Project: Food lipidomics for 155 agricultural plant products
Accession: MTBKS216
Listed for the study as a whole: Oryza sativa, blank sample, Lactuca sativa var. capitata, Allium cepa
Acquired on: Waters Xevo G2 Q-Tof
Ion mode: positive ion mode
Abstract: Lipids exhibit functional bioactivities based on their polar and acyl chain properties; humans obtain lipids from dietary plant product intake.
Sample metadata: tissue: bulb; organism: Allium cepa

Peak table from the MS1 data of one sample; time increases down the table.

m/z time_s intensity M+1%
840.633 257 4.9e2 -
671.462 259 4.2e2 -
798.524 261 2.8e2 -
692.524 263 3.0e2 -
806.554 265 7.4e2 -
734.550 265 4.2e2 -
740.504 266 8.5e2 -
279.162 266 4.5e2 -
149.027 268 7.2e2 -
577.504 268 3.8e2 -
188.960 269 8.4e2 -
740.535 269 6.1e2 -
800.588 269 3.8e2 -
794.579 270 4.1e2 -
674.556 273 8.9e2 -
597.488 273 4.3e2 -
118.086 275 4.6e2 -
756.585 275 3.3e2 -
171.150 275 3.0e2 -
763.583 277 6.1e2 -
808.594 277 5.4e2 -
582.513 277 5.2e2 -
756.540 279 7.0e2 -
170.129 279 7.0e2 -
747.584 279 4.7e2 -
712.475 279 3.5e2 -
573.484 279 3.2e2 -
710.486 280 4.2e2 -
804.546 280 3.6e2 -
717.530 280 3.4e2 -
207.158 281 4.3e2 -
834.625 281 3.6e2 -
690.495 282 6.1e2 -
392.286 282 4.3e2 -
241.208 282 3.2e2 -
798.591 283 7.7e2 -
171.153 283 4.4e2 -
789.599 285 6.3e2 -
613.486 287 7.1e2 -
129.106 287 3.7e2 -
279.165 287 3.2e2 -
313.276 287 2.8e2 -
688.479 287 5.8e2 -
573.490 287 3.8e2 -
817.646 289 9.4e2 -
339.286 289 5.0e2 -
708.577 289 3.7e2 -
678.557 289 3.1e2 -
725.407 290 7.1e2 61
750.607 290 6.6e2 -
749.607 290 3.7e2 -
816.629 291 5.7e2 -
705.578 291 5.1e2 -
118.087 291 3.8e2 -
671.465 291 3.7e2 -
575.500 291 3.7e2 -
577.520 291 3.5e2 -
711.470 291 3.4e2 -
691.594 291 3.1e2 -
724.435 291 3.0e2 -
767.645 291 5.4e2 -
749.642 291 4.0e2 -
689.475 291 3.7e2 -
767.668 292 4.3e2 -
712.487 293 6.9e2 -
691.566 293 3.1e2 -
813.624 294 1.0e3 -
149.929 294 7.2e2 -
746.554 294 5.1e2 -
610.187 294 9.7e2 20
1168.771 294 9.3e2 -
171.149 294 4.7e2 -
149.027 295 6.7e2 -
762.639 295 5.3e2 -
627.499 295 8.8e2 -
337.268 295 7.8e2 -
167.038 295 4.2e2 -
774.581 295 5.0e2 -
710.461 295 4.6e2 -
643.463 295 4.1e2 -
781.546 295 7.4e2 -
780.632 295 4.3e2 -
714.501 295 3.2e2 -
821.597 296 6.2e2 -
803.645 296 5.3e2 -
762.591 296 4.6e2 -
779.630 296 3.8e2 -
279.164 296 3.5e2 -
688.485 296 1.0e3 -
798.649 296 8.4e2 -
789.626 296 7.8e2 -
802.640 296 6.3e2 -
575.499 296 5.6e2 -
617.501 296 4.3e2 -
801.622 297 9.7e2 -
798.621 297 7.5e2 -
129.100 297 5.5e2 -
820.630 297 4.2e2 -
118.091 297 3.6e2 -
139.046 297 3.3e2 -
799.651 297 6.9e2 -
392.290 297 4.8e2 -
716.519 297 4.1e2 -
804.650 297 3.0e2 -
190.959 297 8.8e2 -
188.951 297 7.8e2 -
802.624 298 6.2e2 53
690.504 298 5.7e2 -
167.034 298 4.4e2 -
693.432 298 3.2e2 -
624.557 298 5.8e2 -
605.503 298 3.0e2 -
129.105 298 4.2e2 -
772.605 299 7.9e2 -
814.632 299 6.6e2 -
207.163 299 3.3e2 -
688.484 299 9.6e2 -
584.522 299 3.9e2 -
171.143 299 3.7e2 -
167.039 299 3.1e2 -
605.518 299 3.0e2 -
744.542 299 2.8e2 -
689.499 299 4.2e2 -
800.613 300 9.8e2 -
814.615 300 7.5e2 -
338.343 300 4.2e2 -
798.622 300 3.1e2 -
802.632 300 5.0e2 -
716.506 300 3.6e2 -
279.160 300 3.4e2 -
708.485 300 3.1e2 -
685.434 300 3.0e2 -
830.672 301 8.5e2 -
810.603 301 4.7e2 -
694.490 301 4.3e2 -
772.563 302 1.1e3 -
666.566 302 7.1e2 -
750.519 302 5.8e2 48
684.568 302 4.4e2 -
797.562 302 3.3e2 -
698.593 302 3.1e2 -
772.586 303 9.8e2 -
653.585 303 9.0e2 -
1006.731 303 7.4e2 -
639.570 303 6.5e2 -
774.581 303 6.2e2 -
701.414 303 5.8e2 -
129.100 303 4.4e2 -
726.628 303 4.1e2 -
626.564 303 3.0e2 -
695.459 303 2.8e2 -
690.501 305 8.1e2 26
828.649 305 6.2e2 -
800.587 305 5.6e2 -
680.576 305 4.4e2 61
170.130 306 1.1e3 -
699.403 306 5.3e2 -
774.635 307 5.7e2 -
678.609 307 5.4e2 -
775.619 307 3.8e2 -
625.633 307 3.0e2 -
688.490 308 1.0e3 -
712.499 308 5.2e2 -
774.601 308 4.1e2 -
714.503 308 3.4e2 -
650.576 309 6.1e2 -
590.553 309 5.7e2 58
664.597 309 4.8e2 -
599.522 309 3.5e2 -
598.544 310 8.7e2 -
727.428 310 3.1e2 -
693.447 310 2.8e2 -
188.959 310 8.9e2 -
599.551 310 6.1e2 -
650.565 310 6.0e2 -
678.594 310 5.7e2 -
171.147 310 4.3e2 -
655.600 311 7.8e2 20
671.460 311 2.8e2 -
207.157 311 5.5e2 -
786.607 311 1.0e3 -
785.580 311 6.3e2 -
677.575 311 6.3e2 -
892.534 311 5.6e2 -
167.033 311 5.5e2 -
655.614 311 5.3e2 -
830.585 311 3.0e2 -
676.566 312 5.2e2 -
744.567 312 5.0e2 -
800.608 312 3.2e2 -
846.622 312 4.3e2 -
599.531 312 3.7e2 -
712.479 312 7.2e2 -
598.528 312 5.6e2 -
392.285 312 4.3e2 -
780.534 312 3.7e2 76
338.335 312 3.2e2 -
756.564 312 3.2e2 -
118.085 313 3.4e2 -
894.563 313 5.0e2 -
789.615 313 3.7e2 -
785.562 313 3.6e2 -
650.574 313 3.2e2 -
772.602 313 3.1e2 -
894.526 313 7.0e2 -
677.561 313 6.2e2 -
667.533 313 4.4e2 -
339.288 313 3.4e2 -
676.574 313 3.3e2 -
149.022 313 8.5e2 -
581.502 313 2.9e2 -
892.546 314 7.2e2 -
610.531 314 6.7e2 -
774.615 314 3.8e2 -
815.620 314 7.1e2 -
840.639 314 6.0e2 -
190.956 314 8.7e2 -
682.634 314 8.3e2 -
716.508 314 4.0e2 -
867.675 314 7.2e2 -
787.595 314 5.6e2 -
338.344 314 3.1e2 -
816.651 315 3.5e2 -
170.129 315 8.6e2 -
129.101 315 4.1e2 -
798.590 315 3.1e2 -
241.205 315 3.7e2 -
789.627 316 7.7e2 -
815.641 316 6.8e2 -
688.481 316 6.8e2 -
531.438 316 3.4e2 -
785.596 316 6.7e2 -
761.591 316 6.3e2 -
778.652 316 3.7e2 -
665.581 316 3.7e2 -
780.565 316 3.6e2 -
776.642 316 9.6e2 -
776.660 316 9.6e2 -
586.543 316 6.4e2 -
714.508 316 4.8e2 -
974.713 316 4.5e2 -
829.647 316 3.0e2 -
892.533 317 7.2e2 -
712.484 317 4.6e2 -
337.273 317 4.4e2 -
695.606 317 3.2e2 -
689.509 317 2.9e2 -
714.488 317 2.8e2 -
170.125 317 6.8e2 -
716.521 317 4.7e2 -
183.101 317 3.6e2 -
171.131 317 3.6e2 -
629.510 317 6.5e2 -
327.285 317 5.0e2 -
761.558 317 4.3e2 -
710.483 317 8.3e2 -
129.104 317 4.8e2 -
812.628 317 4.5e2 -
1024.736 317 3.4e2 -
688.484 318 7.7e2 -
816.634 318 4.0e2 -
663.564 318 4.0e2 -
1024.718 318 8.2e2 -
1020.734 318 4.2e2 39
777.665 318 5.2e2 -
772.585 318 3.5e2 -
816.652 318 2.9e2 -
892.519 318 2.8e2 -
1024.690 318 8.4e2 33
1019.743 319 7.7e2 -
842.685 319 6.6e2 -
690.520 319 5.2e2 -
169.135 319 3.2e2 -
665.569 319 4.7e2 -
710.471 319 4.2e2 -
207.150 319 3.9e2 -
788.662 319 8.3e2 -
787.600 319 7.6e2 -
279.157 319 3.9e2 -
894.526 319 3.4e2 -
241.202 319 3.3e2 -
748.596 319 5.4e2 -
575.507 319 3.9e2 -
586.555 319 3.5e2 -
630.512 319 3.2e2 -
663.595 319 3.1e2 -
845.618 320 1.0e3 -
688.495 320 6.8e2 -
167.036 320 4.8e2 -
762.605 320 3.5e2 -
810.631 320 3.1e2 -
139.040 320 3.1e2 -
846.597 321 6.0e2 -
707.611 321 5.7e2 -
842.627 321 3.1e2 -
338.332 321 2.9e2 -
846.634 321 2.8e2 -
551.505 321 8.3e2 -
814.639 321 7.7e2 -
812.629 321 5.0e2 -
586.544 321 3.7e2 -
866.574 321 3.5e2 -
627.575 321 3.1e2 -
207.161 321 2.9e2 -
684.209 321 5.3e2 -
807.672 321 4.6e2 -
815.656 321 4.4e2 -
708.595 321 6.6e2 -
392.273 321 5.1e2 -
118.082 321 5.0e2 -
167.031 321 4.1e2 -
831.676 322 8.3e2 -
656.611 322 5.8e2 -
712.493 322 4.9e2 -
691.492 322 4.0e2 -
147.927 322 8.2e2 -
829.656 322 6.2e2 -
1196.852 322 3.8e2 -
699.573 322 3.7e2 -
742.640 322 3.6e2 43
339.288 322 7.8e2 -
656.624 322 7.1e2 -
650.570 322 5.4e2 -
633.482 322 4.9e2 -
552.507 322 4.5e2 -
684.195 322 4.3e2 -
595.531 322 1.0e3 -
685.202 322 5.9e2 62
578.505 322 4.5e2 -
171.149 322 3.8e2 -
700.606 322 3.3e2 -
595.505 323 6.5e2 -
786.606 323 5.7e2 78
671.471 323 2.8e2 -
653.584 323 5.7e2 -
640.600 323 4.7e2 -
689.502 323 4.5e2 -
660.602 323 3.9e2 -
816.640 323 3.6e2 -
860.656 323 3.3e2 -
641.598 323 3.2e2 -
814.658 323 7.1e2 -
618.516 323 6.4e2 -
852.659 323 6.0e2 -
578.530 323 4.5e2 -
893.545 323 3.4e2 -
129.101 324 3.7e2 -
714.496 324 5.7e2 -
696.660 324 4.9e2 -
573.491 324 3.3e2 -
697.665 325 3.9e2 45
716.532 325 3.0e2 -
577.518 325 9.3e2 -
827.690 325 8.9e2 -
419.315 325 5.7e2 -
147.923 325 4.7e2 -
785.602 325 3.8e2 -
976.743 325 3.5e2 -
826.701 325 8.9e2 -
1034.796 325 5.4e2 -
653.596 325 5.3e2 -
171.145 325 5.0e2 -
691.509 325 3.0e2 -
808.661 326 5.3e2 -
279.157 326 8.2e2 -
338.341 326 3.5e2 -
714.512 326 2.8e2 -
814.637 326 7.9e2 -
1025.733 326 6.6e2 -
626.563 326 5.3e2 -
812.643 326 4.2e2 -
845.624 326 1.1e3 -
1021.804 326 6.9e2 -
710.481 326 6.4e2 -
669.628 326 6.2e2 -
802.648 326 5.7e2 -
802.599 326 5.3e2 -
640.614 326 5.1e2 -
671.475 326 4.6e2 -
854.660 326 4.0e2 -
849.658 326 2.9e2 -
1004.744 327 1.1e3 -
669.597 327 5.5e2 -
845.639 327 5.5e2 -
1021.758 327 2.9e2 -
859.628 327 8.3e2 35
241.206 327 3.2e2 -
1024.743 327 9.2e2 -
688.492 327 8.7e2 -
848.653 327 7.5e2 -
1061.826 327 3.7e2 -
713.498 327 3.4e2 -
190.956 327 7.8e2 -
690.570 327 6.1e2 -
788.638 327 3.2e2 -
716.518 327 2.9e2 -
149.026 328 7.0e2 -
669.617 328 4.1e2 -
815.601 328 3.3e2 -
712.513 328 3.3e2 -
